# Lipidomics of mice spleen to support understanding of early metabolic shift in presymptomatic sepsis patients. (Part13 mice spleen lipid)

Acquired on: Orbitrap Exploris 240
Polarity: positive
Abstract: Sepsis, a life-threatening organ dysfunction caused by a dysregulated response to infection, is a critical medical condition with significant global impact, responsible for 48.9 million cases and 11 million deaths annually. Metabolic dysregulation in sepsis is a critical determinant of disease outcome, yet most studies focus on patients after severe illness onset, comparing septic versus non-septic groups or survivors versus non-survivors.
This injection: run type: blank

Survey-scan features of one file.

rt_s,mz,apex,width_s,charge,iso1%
1255,521.830,5.7e4,22,-,-
1255,673.414,5.4e4,13,-,-
1255,701.599,4.8e4,5,-,-
1256,609.381,8.5e4,15,-,-
1256,220.003,6.8e4,37,-,-
1256,573.359,6.1e4,4,-,-
1256,710.521,5.9e4,6,-,-
1256,755.552,5.7e4,13,-,-
1256,623.804,5.5e4,6,-,-
1256,653.408,5.5e4,11,-,-
1256,745.457,5.1e4,7,-,-
1256,485.388,5.1e4,9,-,-
1256,259.916,5.1e4,16,-,-
1256,711.398,5.0e4,4,-,-
1256,497.424,4.9e4,11,-,-
1257,1068.647,6.3e4,7,-,-
1257,1041.635,5.4e4,7,-,-
1257,345.898,1.2e5,128,-,-
1257,535.335,6.8e4,14,-,-
1257,584.358,5.3e4,31,-,-
1258,565.354,1.1e5,164,2,57
1258,1084.657,5.9e4,5,-,-
1259,488.873,1.2e5,27,-,-
1259,569.434,9.7e4,74,-,-
1259,447.904,9.6e4,77,-,-
1259,617.386,6.7e4,7,-,-
1259,492.405,6.1e4,22,-,-
1259,422.882,5.2e4,7,-,-
1259,595.372,5.2e4,5,-,-
1259,920.558,5.0e4,27,-,-
1259,335.125,4.9e4,7,-,-
1259,261.131,1.8e5,11,-,-
1259,284.331,1.4e5,7,-,-
1259,352.898,1.4e5,15,-,-
1259,256.300,8.5e4,9,-,-
1259,305.157,7.3e4,9,-,-
1259,511.327,6.3e4,6,-,-
1259,651.866,6.0e4,5,-,-
1260,310.009,1.8e5,101,-,-
1260,332.331,1.7e5,55,1,29
1260,420.885,1.4e5,70,-,-
1260,220.039,1.0e5,11,-,-
1260,556.860,9.0e4,8,-,-
1260,692.835,8.4e4,8,-,-
1260,369.429,7.7e4,13,-,-
1260,513.322,6.9e4,7,2,58
1260,515.891,6.5e4,13,-,-
1260,363.944,6.3e4,24,-,-
1260,262.916,6.0e4,5,-,-
1260,340.394,5.5e4,4,-,-
1260,475.326,5.2e4,8,-,-
1260,445.984,5.2e4,7,-,-
1260,701.408,5.1e4,3,-,-
1260,738.828,4.9e4,5,-,-
1260,466.878,4.9e4,5,-,-
1261,281.904,1.4e5,6,-,-
1261,553.855,1.2e5,5,-,-
1261,204.957,1.1e5,7,-,-
1261,621.842,1.0e5,6,-,-
1261,624.848,9.5e4,7,-,-
1261,431.932,9.0e4,5,-,-
1261,311.930,7.9e4,95,-,-
1261,557.348,7.4e4,16,-,-
1261,417.879,5.9e4,6,-,-
1261,583.879,5.7e4,7,-,-
1261,318.937,5.0e4,5,-,-
1261,279.179,1.9e5,6,-,-
1261,257.197,1.6e5,9,-,-
1261,544.894,1.5e5,7,-,-
1261,273.167,1.3e5,11,-,-
1261,650.850,7.6e4,5,-,-
1261,689.829,6.3e4,5,-,-
1261,367.991,5.9e4,9,-,-
1261,757.816,5.7e4,5,-,-
1261,760.822,5.3e4,4,-,-
1261,893.791,4.8e4,5,1,88
1262,702.864,2.0e5,5,-,-
1262,476.907,1.8e5,5,-,-
1262,446.888,1.7e5,6,-,-
1262,612.882,1.6e5,6,-,-
1262,346.009,1.6e5,11,-,-
1262,770.851,1.6e5,5,-,-
1262,696.846,1.5e5,6,1,25
1262,340.932,1.5e5,7,-,-
1262,395.411,1.5e5,3,-,-
1262,680.869,1.3e5,5,-,-
1262,764.834,1.2e5,5,-,-
1262,378.901,1.2e5,6,-,-
1262,331.989,1.1e5,2,-,-
1262,582.863,1.0e5,6,-,-
1262,514.875,9.9e4,5,-,-
1262,508.858,9.8e4,7,-,-
1262,838.839,9.5e4,4,-,-
1262,644.832,9.2e4,5,-,-
1262,748.856,8.8e4,5,-,-
1262,906.825,8.4e4,4,-,-
1262,900.808,8.1e4,5,-,-
1262,497.981,7.8e4,3,-,-
1262,718.836,7.7e4,5,-,-
1262,816.845,7.7e4,5,-,-
1262,349.018,7.2e4,6,-,-
1262,576.845,7.1e4,7,-,-
1262,786.825,6.0e4,5,-,-
1262,848.794,5.8e4,5,-,-
1262,372.883,5.3e4,9,-,-
1262,825.804,4.9e4,5,-,-
1263,304.895,2.2e5,12,-,-
1263,628.859,1.8e5,6,-,-
1263,560.871,1.7e5,7,-,-
1263,356.909,1.4e5,9,-,-
1263,440.870,1.2e5,7,-,-
1263,832.821,8.8e4,5,-,-
1263,712.820,7.6e4,5,-,-
1263,538.877,7.6e4,9,-,-
1263,780.806,6.9e4,4,1,45
1263,742.840,6.7e4,5,-,-
1263,674.853,6.2e4,7,-,-
1263,504.859,5.9e4,5,-,-
1263,854.813,5.1e4,4,-,-
1263,968.795,4.8e4,5,-,-
1263,810.827,4.8e4,5,-,-
1263,220.935,1.8e5,19,-,-
1263,300.895,1.1e5,8,-,-
1263,436.872,6.5e4,5,-,-
1263,758.815,6.5e4,7,-,-
1263,618.832,5.8e4,8,-,-
1263,572.846,5.0e4,4,-,-
1264,470.890,8.0e4,11,-,-
1264,368.883,6.1e4,7,-,-
1265,622.842,6.0e4,11,-,-
1265,215.125,5.3e4,11,-,-
1265,232.908,7.2e4,7,-,-
1265,606.865,6.6e4,9,-,-
1266,362.866,9.0e4,10,-,-
1266,554.854,7.6e4,15,-,-
1266,690.829,5.2e4,10,-,-
1267,430.854,5.5e4,9,-,-
1267,402.902,8.4e4,13,1,23
1269,294.878,8.7e4,17,-,-
1269,425.915,6.2e4,25,-,-
1270,486.867,9.6e4,18,-,-
1271,334.915,1.0e5,23,1,23
1273,201.008,6.4e4,5,-,-
1274,490.817,1.3e5,4,-,-
1274,393.066,1.1e5,4,-,-
1274,489.807,8.7e4,4,-,-
1274,736.543,8.1e4,5,-,-
1274,467.802,7.6e4,5,-,-
1274,469.799,5.8e4,5,-,-
1274,392.815,5.7e4,4,-,-
1274,532.860,5.6e4,13,-,-
1274,488.302,4.9e4,6,-,-
1275,616.825,5.0e4,15,-,-
1275,418.880,1.4e5,21,-,-
1275,548.837,7.6e4,22,-,-
1275,464.873,6.1e4,21,-,-
1283,396.886,5.6e4,38,-,-
1286,201.008,7.9e4,3,-,-
1286,736.542,7.0e4,5,-,-
1291,201.008,1.0e5,3,-,-
1313,379.014,1.3e5,3,-,-
